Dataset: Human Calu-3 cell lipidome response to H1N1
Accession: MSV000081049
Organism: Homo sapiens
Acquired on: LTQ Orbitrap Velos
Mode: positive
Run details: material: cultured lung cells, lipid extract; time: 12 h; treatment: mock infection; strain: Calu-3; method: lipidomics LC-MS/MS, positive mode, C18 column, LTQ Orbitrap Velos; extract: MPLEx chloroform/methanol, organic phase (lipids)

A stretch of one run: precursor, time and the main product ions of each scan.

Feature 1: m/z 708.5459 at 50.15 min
183.9934 100
185.0201 26
186.1112 20

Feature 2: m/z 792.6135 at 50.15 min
146.9816 12
184.0730 100
185.0767 6
587.5046 5
609.4847 10
733.4713 2

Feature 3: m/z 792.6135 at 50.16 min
184.0712 31
219.1234 2
401.3460 3
575.3810 3
605.5527 3
606.6935 5
607.6800 21
609.5820 14
612.8188 6
651.6646 11
694.5656 15
733.6440 100
734.5664 12
754.7889 3
774.2343 2
775.0172 7

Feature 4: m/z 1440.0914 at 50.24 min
706.5992 73
707.6094 78
708.5734 22
720.6219 11
721.7352 14
732.6121 71
733.6310 100
734.6323 30
746.6396 12
747.7067 13
748.6836 5
889.6868 5
890.6914 4
915.6921 6
916.6656 10
917.7697 8
1380.0656 6
1381.2233 4

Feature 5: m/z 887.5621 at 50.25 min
265.0278 3
283.0032 100
603.4259 2
605.5795 39
627.5914 40
645.6423 6

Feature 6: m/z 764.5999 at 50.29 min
184.0235 100
480.4724 3
524.3604 11
579.5892 12
623.5625 87
666.5046 81
667.4193 2
706.6837 5
746.6501 3

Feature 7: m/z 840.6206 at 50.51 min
387.2023 15
491.2931 29
502.4147 10
503.2037 13
586.2814 16
631.8199 19
651.6632 33
655.7634 35
667.4650 11
741.6377 32
742.5889 18
755.7214 23
763.6708 12
781.5786 59
784.4949 24
794.4021 45
822.6934 100
823.7228 16

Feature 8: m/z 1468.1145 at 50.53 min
732.6448 42
733.6665 93
734.6401 100
735.6350 56
736.7333 19
746.7078 7
747.6421 14
748.6326 14
749.6401 8
750.7635 3
915.7577 4
916.7555 3
917.7072 8
918.7955 4
1408.0417 6
1409.2278 4

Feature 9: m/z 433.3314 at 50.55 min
98.9843 100
149.0234 3
208.9529 22
210.9500 32
212.9468 4
320.9183 6
322.9163 4

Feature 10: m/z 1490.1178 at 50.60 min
732.6396 91
733.6320 29
734.7128 2
746.6081 16
747.6083 5
757.7145 4
758.6502 100
759.6136 36
772.6562 15
773.6802 5
915.7109 5
941.6882 6
942.6610 2
1431.1531 4
1432.1216 3

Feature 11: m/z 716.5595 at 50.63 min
183.9833 100
377.2885 7
433.4162 2
697.8849 3
698.8052 3
699.4596 2
716.5505 22

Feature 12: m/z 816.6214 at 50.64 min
184.0482 100
220.0408 32
268.0144 15
457.3894 22
576.5669 20
588.4132 15
616.7900 22
633.4932 17
636.7416 20
647.3525 19
662.7764 13
684.7837 18
718.4822 38
757.4609 10
759.9583 17
785.3247 9
798.6921 91
800.1847 15

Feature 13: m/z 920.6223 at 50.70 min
311.3438 27
463.0687 39
596.8949 41
618.3484 26
685.3491 54
713.3201 52
734.8077 96
737.7288 98
767.5486 30
781.7296 28
795.6581 34
800.0146 32
847.8634 47
860.9763 59
864.5800 32
876.5690 31
893.1135 49
903.6228 100

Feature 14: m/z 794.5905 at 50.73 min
184.1085 28
463.2208 2
538.2413 3
539.8993 3
611.4739 100
612.3635 7
664.4406 3
680.6133 2
735.3784 53
751.5935 3
776.6179 3

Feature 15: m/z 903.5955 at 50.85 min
299.0406 26
457.3164 11
517.4063 12
526.5498 14
559.2535 11
639.4448 17
643.7210 48
661.8766 11
763.5406 10
774.6311 13
775.7791 13
785.6594 12
821.5801 12
843.6019 100
844.7501 10
884.7239 10
885.5659 42
886.6104 12

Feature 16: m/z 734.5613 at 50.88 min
183.9952 100
184.9811 30
185.9795 13
350.2920 3
482.4313 5

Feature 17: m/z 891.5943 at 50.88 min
549.5468 41
563.7924 17
607.3910 44
626.1172 18
631.6508 59
670.4233 36
706.5940 37
709.7222 26
747.6433 49
750.6230 20
760.8553 100
775.2648 90
832.4479 31
835.6177 38
855.5093 100
856.7340 39
859.9976 47
873.9116 56

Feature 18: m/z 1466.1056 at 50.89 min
706.6959 5
707.5846 5
732.6018 98
733.5684 100
734.5952 23
746.5934 15
747.6154 17
748.6534 4
758.5970 4
759.5956 7
760.6557 2
915.6276 5
916.6163 7
1406.2061 5
1407.0449 2

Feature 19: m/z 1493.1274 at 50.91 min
732.6598 54
733.6624 89
734.6218 63
735.6298 13
746.6350 10
747.6799 16
748.6570 10
758.6287 48
759.6436 100
760.6399 75
761.6202 18
772.6375 7
773.7000 13
774.6803 12
917.6792 5
942.7271 6
943.7385 6
1433.1508 8

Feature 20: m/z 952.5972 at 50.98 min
465.5319 8
504.3654 8
527.5412 8
624.4785 9
692.5145 94
693.6244 12
717.4675 8
758.6422 100
768.7185 8
790.6765 13
791.7107 19
815.6328 8
910.6469 8
916.6803 13
930.8344 9
935.0673 22
935.7063 10
943.9707 10

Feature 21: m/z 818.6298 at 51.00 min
184.0156 66
418.1852 9
563.6183 11
605.6056 17
631.7955 11
633.7899 55
635.6488 31
649.6319 9
708.7051 11
731.5216 22
759.5291 100
760.9626 11
775.5992 9
780.5677 18
781.7122 10
790.2076 11
800.6630 51
801.7144 30

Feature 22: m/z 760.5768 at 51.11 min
184.0182 100
185.0024 29
186.0264 11
619.6340 2

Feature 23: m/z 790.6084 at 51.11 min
184.0359 100
269.0580 8
506.4001 11
524.5106 8
577.1272 3
610.9263 17
639.9590 10
649.6784 76
690.5437 4
692.6234 28
731.4647 11
747.7701 5
748.7797 12
768.3778 8
770.8573 11
773.0624 10
775.2902 11

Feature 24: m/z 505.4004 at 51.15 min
199.0453 16
280.9474 100
284.0468 32

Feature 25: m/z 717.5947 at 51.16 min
183.9999 100
185.0036 4
186.0422 6
370.0623 5
378.4503 24
379.3119 6
397.2251 5
505.3962 7
620.4746 6
697.6112 5
700.9318 16

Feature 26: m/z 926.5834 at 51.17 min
283.0529 37
284.0290 23
603.7368 12
644.7101 21
665.8161 29
666.8325 100
684.4974 13
740.6974 15
758.7201 14
803.6317 32
839.6578 13
864.8582 17
867.4385 21
868.7109 32
908.8070 33
909.8356 17
912.8918 16
925.0576 17

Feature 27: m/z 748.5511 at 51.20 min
184.0906 100
184.9935 13
362.1991 8
364.4007 8
463.3284 5
482.1586 6
494.0947 8
507.5069 8
563.6658 22
565.5151 11
624.5563 11
650.6327 6
667.4399 7
688.6293 11
702.5586 13
705.6034 18
726.2811 8
730.8701 16

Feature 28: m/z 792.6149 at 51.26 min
184.0484 91
607.6038 5
609.6399 2
649.6458 8
650.5400 10
651.6255 100
694.6272 5
733.5333 11

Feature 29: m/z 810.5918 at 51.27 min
184.0514 100
185.0998 13
186.0463 10
207.9945 3
328.9767 3
526.4308 5
527.3231 14
529.1572 2
537.5393 8
603.6091 3
611.4388 4
676.4337 5
712.9680 5
734.3531 4
751.6024 7
752.4829 2
788.5703 5
793.6279 3

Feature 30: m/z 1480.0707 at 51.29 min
720.6105 68
721.6110 100
722.6669 68
723.6027 11
732.6763 10
736.6552 20
746.6796 9
747.5211 14
748.6198 19
758.6082 52
759.7223 100
760.6335 68
761.7095 23
772.6693 15
773.6332 26
774.7317 11
943.1548 10
1421.3696 13
